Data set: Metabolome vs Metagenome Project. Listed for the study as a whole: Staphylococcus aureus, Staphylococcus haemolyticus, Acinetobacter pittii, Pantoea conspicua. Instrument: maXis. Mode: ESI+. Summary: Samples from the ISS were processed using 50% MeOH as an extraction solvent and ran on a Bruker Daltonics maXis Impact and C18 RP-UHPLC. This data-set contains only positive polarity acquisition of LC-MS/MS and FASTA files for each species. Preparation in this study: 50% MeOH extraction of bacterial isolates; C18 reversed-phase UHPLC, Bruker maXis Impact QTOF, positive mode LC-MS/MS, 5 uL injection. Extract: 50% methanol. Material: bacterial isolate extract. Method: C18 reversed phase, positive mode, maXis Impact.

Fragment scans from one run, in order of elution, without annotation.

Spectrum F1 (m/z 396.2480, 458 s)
83.082	34
95.082	60
96.994	35
101.021	127
126.035	43
172.036	132
173.038	47
188.063	29
201.166	31
256.110	30
285.173	54
294.278	32
299.254	51
303.182	96
306.683	29
331.221	29
390.886	33
396.246	999

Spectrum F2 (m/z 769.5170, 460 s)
150.054	24
172.041	48
395.239	23
396.253	999
397.256	262
398.264	195
399.267	52
418.235	61
420.239	23

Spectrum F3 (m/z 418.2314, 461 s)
109.104	41
112.094	34
116.008	40
120.084	34
177.048	34
180.130	37
188.111	45
194.025	44
194.973	46
227.034	38
294.167	39
309.111	78
325.205	58
331.299	35
386.222	42
400.224	58
409.015	42
418.231	999

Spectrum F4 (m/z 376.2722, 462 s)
95.081	30
102.052	33
103.051	45
104.049	132
120.077	999
121.081	73
131.045	53
133.027	166
134.032	22
149.056	38
150.055	109
166.082	160
280.257	35
326.257	64
327.265	26

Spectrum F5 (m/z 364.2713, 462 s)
111.980	120
113.970	118
137.127	108
148.935	115
161.098	107
253.093	105
257.221	108
262.218	108
279.090	124
281.111	181
297.111	118
299.119	218
301.153	170
302.138	160
319.143	126
325.198	209
325.221	123
364.269	999

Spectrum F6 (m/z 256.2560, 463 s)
64.922	31
83.044	30
83.104	28
88.073	46
95.047	28
102.087	105
106.075	28
116.106	38
120.090	27
130.115	39
144.135	30
152.047	31
158.145	79
172.165	34
186.177	47
200.200	31
214.211	44
256.256	999

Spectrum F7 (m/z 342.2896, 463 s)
81.063	130
85.098	225
86.093	999
87.098	106
93.065	214
95.083	373
96.088	107
107.081	106
109.098	134
110.101	134
112.117	103
118.082	505
119.949	103
123.113	129
132.099	861
273.172	183
284.263	104
301.137	113

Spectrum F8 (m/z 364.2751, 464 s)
73.060	111
73.994	110
121.064	213
123.115	140
133.082	100
139.034	98
140.065	106
163.029	106
185.009	110
258.871	111
281.114	101
293.207	128
299.127	214
304.711	123
319.152	110
338.181	101
361.226	100
364.273	999

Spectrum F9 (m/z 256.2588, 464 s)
80.989	42
93.064	50
97.063	40
97.101	53
102.088	106
107.050	43
109.099	45
115.898	42
116.104	104
119.081	87
130.095	39
149.039	39
152.051	40
172.165	39
176.117	42
200.920	47
229.046	39
256.258	999

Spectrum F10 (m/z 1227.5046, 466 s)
114.861	37
194.124	34
300.257	35
311.195	47
367.132	43
515.286	35
528.954	37
539.208	43
571.159	42
625.238	51
662.462	34
798.328	36
827.814	34
1025.157	35
1055.431	41
1155.500	35
1198.255	38
1227.504	999

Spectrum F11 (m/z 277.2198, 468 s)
91.056	104
98.976	98
110.976	99
117.072	119
121.029	170
149.025	999
149.052	106
150.031	113
178.081	104
180.168	101
191.092	304
201.083	111
203.092	96
214.076	130
215.081	99
218.120	182
223.149	101
233.133	116

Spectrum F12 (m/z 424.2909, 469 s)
111.121	29
123.086	30
132.103	25
135.120	25
138.139	24
172.041	37
188.072	164
189.076	47
211.203	30
252.082	27
293.182	27
311.197	67
328.269	24
329.207	25
364.288	27
422.278	244
422.337	78
424.290	999

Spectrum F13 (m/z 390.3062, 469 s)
136.066	68
149.032	43
150.073	36
151.080	34
166.087	58
177.093	33
192.086	39
199.109	34
200.134	31
214.137	36
233.132	35
287.285	34
297.184	36
348.252	37
387.272	32
388.256	52
388.289	61
390.307	999

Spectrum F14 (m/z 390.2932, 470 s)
74.913	70
93.065	77
99.085	68
105.073	85
119.086	76
149.020	106
154.082	160
188.054	72
226.085	68
230.054	69
241.055	74
247.934	71
294.201	68
299.200	71
312.190	68
348.230	75
369.157	68
390.292	999

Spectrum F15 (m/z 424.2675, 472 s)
101.019	14
109.097	16
121.097	25
149.143	13
163.097	17
172.029	13
175.059	22
188.062	312
189.063	33
258.205	14
277.203	14
293.169	14
311.174	32
325.258	13
329.186	16
421.261	14
422.247	50
424.267	999

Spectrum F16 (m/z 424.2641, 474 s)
86.090	32
97.064	29
97.096	32
101.019	57
121.098	111
167.077	30
181.956	31
188.060	175
273.113	35
311.177	63
312.175	33
325.262	45
329.185	33
334.323	30
335.152	35
379.169	30
421.230	31
424.263	999

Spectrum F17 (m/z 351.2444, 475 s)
80.948	769
131.089	599
158.972	649
175.147	729
176.069	639
182.989	569
187.112	959
192.069	649
215.170	669
230.135	589
293.170	649
307.127	579
310.228	620
310.277	579
313.199	589
326.148	629
349.198	999
349.254	649

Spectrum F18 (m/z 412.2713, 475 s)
95.085	24
101.021	25
120.077	41
159.087	34
161.099	23
166.083	66
167.101	40
188.064	194
189.065	46
196.063	27
196.812	23
255.224	24
282.273	30
293.172	41
313.259	30
327.220	23
373.210	29
412.271	999

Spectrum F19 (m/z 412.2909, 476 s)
85.028	12
103.058	14
116.055	11
120.085	33
142.070	24
160.077	17
188.043	12
188.072	266
188.122	12
189.074	22
195.148	12
265.228	19
283.299	13
299.195	14
327.240	13
394.279	17
408.980	11
412.290	999

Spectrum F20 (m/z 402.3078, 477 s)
103.054	28
104.055	33
120.083	329
121.086	26
121.101	31
133.035	68
135.120	24
149.065	26
150.062	43
166.088	79
400.288	999

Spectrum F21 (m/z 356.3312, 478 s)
81.071	32
86.100	846
87.103	35
95.088	149
109.105	94
123.120	56
132.107	999
133.111	40
134.111	22
137.136	23
310.325	28

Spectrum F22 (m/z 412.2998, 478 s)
109.103	16
112.080	9
120.086	20
123.051	10
125.059	10
142.066	21
188.036	10
188.076	262
189.080	46
246.226	11
299.200	9
309.173	11
324.250	9
362.272	11
391.210	12
410.285	81
410.360	10
412.298	999

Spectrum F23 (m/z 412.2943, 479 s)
109.102	11
120.084	22
125.063	11
135.121	11
136.089	11
142.066	24
167.105	13
172.040	17
188.074	246
189.075	19
265.219	14
300.206	12
305.871	14
327.241	14
394.302	12
409.272	11
410.281	70
412.293	999

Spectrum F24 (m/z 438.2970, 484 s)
113.000	30
126.059	44
136.058	40
142.071	25
188.069	117
192.184	26
192.245	25
235.077	27
235.105	26
272.232	31
299.253	36
325.205	28
333.081	29
342.243	26
378.303	30
435.277	30
436.333	25
438.298	999

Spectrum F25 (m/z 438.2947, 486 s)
66.894	18
142.066	33
145.082	18
169.027	24
181.116	20
188.067	257
189.074	42
229.155	18
268.258	20
269.266	22
299.249	24
325.206	19
327.240	24
392.285	22
396.239	19
420.286	25
435.268	23
438.294	999

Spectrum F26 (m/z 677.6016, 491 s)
158.104	40
166.089	29
218.870	27
233.982	33
301.147	27
305.240	40
323.180	24
341.248	24
349.661	26
350.223	41
350.296	999
351.243	175
351.298	201
352.239	56
352.300	71
361.185	29
401.309	25
460.267	27

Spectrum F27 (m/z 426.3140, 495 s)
126.037	28
135.084	33
136.063	54
176.072	43
188.077	226
189.079	35
195.060	46
227.031	34
267.127	30
269.132	29
303.242	28
308.212	28
312.137	29
339.163	32
379.282	31
411.363	30
424.301	265
426.312	999

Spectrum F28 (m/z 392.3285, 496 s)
73.092	80
82.066	93
96.058	66
107.049	63
111.118	80
120.087	162
149.026	76
154.090	123
154.122	71
165.098	77
172.949	67
177.039	84
214.083	68
307.197	82
308.208	73
310.254	63
325.220	84
392.327	999

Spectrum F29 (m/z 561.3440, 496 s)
145.056	24
159.049	23
166.091	23
182.054	23
211.889	22
238.123	22
255.072	34
339.229	25
369.225	23
409.261	27
426.315	24
448.293	22
449.305	26
497.293	24
519.285	24
544.796	25
559.406	44
561.346	999

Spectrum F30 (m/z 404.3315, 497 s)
95.089	38
103.059	36
104.057	146
107.053	24
109.104	26
120.085	999
121.089	87
131.054	44
133.036	150
135.032	27
149.065	28
150.065	151
151.069	24
166.093	200
167.096	24
308.307	42
354.313	87
355.315	35
